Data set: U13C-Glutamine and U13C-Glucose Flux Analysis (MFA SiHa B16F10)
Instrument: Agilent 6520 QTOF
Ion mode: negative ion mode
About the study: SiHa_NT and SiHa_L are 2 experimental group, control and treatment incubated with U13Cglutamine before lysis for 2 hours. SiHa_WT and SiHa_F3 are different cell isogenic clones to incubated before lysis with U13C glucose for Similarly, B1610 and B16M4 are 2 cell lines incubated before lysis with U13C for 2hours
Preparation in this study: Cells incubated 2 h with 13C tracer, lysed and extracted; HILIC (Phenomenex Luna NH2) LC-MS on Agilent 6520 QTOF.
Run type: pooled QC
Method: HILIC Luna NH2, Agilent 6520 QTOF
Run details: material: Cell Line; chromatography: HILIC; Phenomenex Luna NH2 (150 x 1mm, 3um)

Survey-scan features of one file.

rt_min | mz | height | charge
9.65 | 149.073 | 8.8e3 | -
9.92 | 441.131 | 7.9e3 | -
9.97 | 274.050 | 5.8e3 | -
9.98 | 325.030 | 5.5e3 | -
10.00 | 261.055 | 7.6e3 | -
10.00 | 367.242 | 4.4e3 | -
10.02 | 345.088 | 7.0e3 | -
10.03 | 247.039 | 2.4e4 | -
10.10 | 208.933 | 4.5e3 | -
10.10 | 330.918 | 4.1e3 | 1
10.12 | 249.037 | 9.1e3 | -
10.13 | 258.920 | 7.4e3 | -
10.15 | 221.111 | 5.7e3 | -
10.25 | 955.971 | 1.8e4 | -
10.25 | 957.969 | 6.4e3 | -
10.26 | 239.069 | 7.3e3 | 1
10.28 | 202.052 | 3.2e4 | 1
10.28 | 205.062 | 2.3e4 | 1
10.28 | 201.057 | 7.7e3 | -
10.28 | 204.066 | 6.8e3 | -
10.28 | 186.111 | 5.1e3 | -
10.28 | 216.068 | 5.0e3 | -
10.30 | 270.975 | 6.0e3 | -
10.31 | 224.021 | 1.2e4 | -
10.31 | 221.012 | 9.5e3 | -
10.31 | 207.085 | 6.1e3 | -
10.31 | 301.999 | 4.8e3 | -
10.33 | 802.560 | 7.0e3 | 1
10.33 | 181.049 | 6.9e3 | 1
10.33 | 966.000 | 6.5e3 | -
10.33 | 115.021 | 5.9e3 | -
10.35 | 187.041 | 6.3e4 | 1
10.35 | 189.051 | 2.3e4 | -
10.35 | 186.044 | 1.4e4 | -
10.35 | 192.062 | 8.6e3 | -
10.35 | 160.061 | 4.8e3 | -
10.36 | 190.052 | 7.5e4 | 1
10.36 | 193.061 | 2.2e4 | -
10.36 | 288.986 | 4.7e3 | -
10.41 | 154.061 | 6.5e4 | 1
10.50 | 215.035 | 1.2e4 | -
10.51 | 438.164 | 9.8e3 | 1
10.53 | 322.077 | 3.0e4 | -
10.53 | 146.081 | 1.4e4 | -
10.53 | 212.022 | 4.4e3 | -
10.55 | 452.176 | 4.7e3 | 1
10.56 | 218.103 | 2.9e5 | 1
10.56 | 321.080 | 7.0e3 | -
10.58 | 254.079 | 1.9e4 | 1
10.58 | 323.079 | 5.3e3 | -
10.60 | 214.048 | 2.7e4 | -
10.60 | 437.210 | 1.1e4 | -
10.60 | 445.199 | 4.3e3 | -
10.63 | 400.054 | 4.4e3 | 1
10.73 | 128.035 | 2.7e4 | -
10.75 | 133.052 | 9.8e3 | -
10.76 | 152.996 | 1.2e4 | 1
10.83 | 176.045 | 5.8e3 | -
11.01 | 146.046 | 2.9e4 | 1
11.01 | 136.937 | 4.6e3 | -
11.13 | 207.070 | 1.2e4 | -
11.23 | 232.924 | 6.2e3 | 1
11.48 | 232.926 | 6.5e3 | -
11.50 | 135.030 | 1.9e4 | 1
11.50 | 139.043 | 4.2e3 | -
11.60 | 216.099 | 1.1e4 | -
11.65 | 440.933 | 4.1e3 | -
11.76 | 358.943 | 6.0e3 | -
11.91 | 271.098 | 4.1e3 | -
11.96 | 522.937 | 4.5e3 | -
11.98 | 273.127 | 1.3e4 | 2
11.98 | 469.028 | 1.0e4 | -
12.00 | 223.020 | 1.5e4 | -
12.00 | 574.992 | 4.7e3 | 1
12.01 | 387.025 | 2.3e4 | 1
12.03 | 551.030 | 5.7e3 | -
12.05 | 141.017 | 1.8e5 | 1
12.05 | 509.017 | 4.1e3 | -
12.08 | 59.015 | 3.6e4 | -
12.08 | 345.015 | 1.5e4 | -
12.11 | 410.987 | 1.3e4 | -
12.11 | 127.001 | 9.8e3 | -
12.11 | 492.989 | 7.4e3 | -
12.15 | 305.023 | 2.7e4 | -
12.15 | 522.938 | 4.5e3 | -
12.25 | 427.017 | 7.8e3 | -
12.28 | 340.990 | 4.8e3 | 1
12.30 | 245.043 | 1.4e4 | 1
12.33 | 440.940 | 5.7e3 | -
12.36 | 263.012 | 5.3e3 | 1
12.45 | 195.053 | 9.0e3 | 1
12.55 | 173.105 | 6.6e3 | -
12.56 | 276.943 | 4.7e3 | -
12.60 | 151.026 | 1.2e4 | -
12.66 | 328.984 | 1.2e4 | 1
12.80 | 368.977 | 4.8e3 | -
12.81 | 176.984 | 2.0e4 | 1
12.86 | 246.981 | 1.2e4 | 1
12.90 | 181.009 | 4.4e3 | -
12.91 | 232.928 | 6.8e3 | -
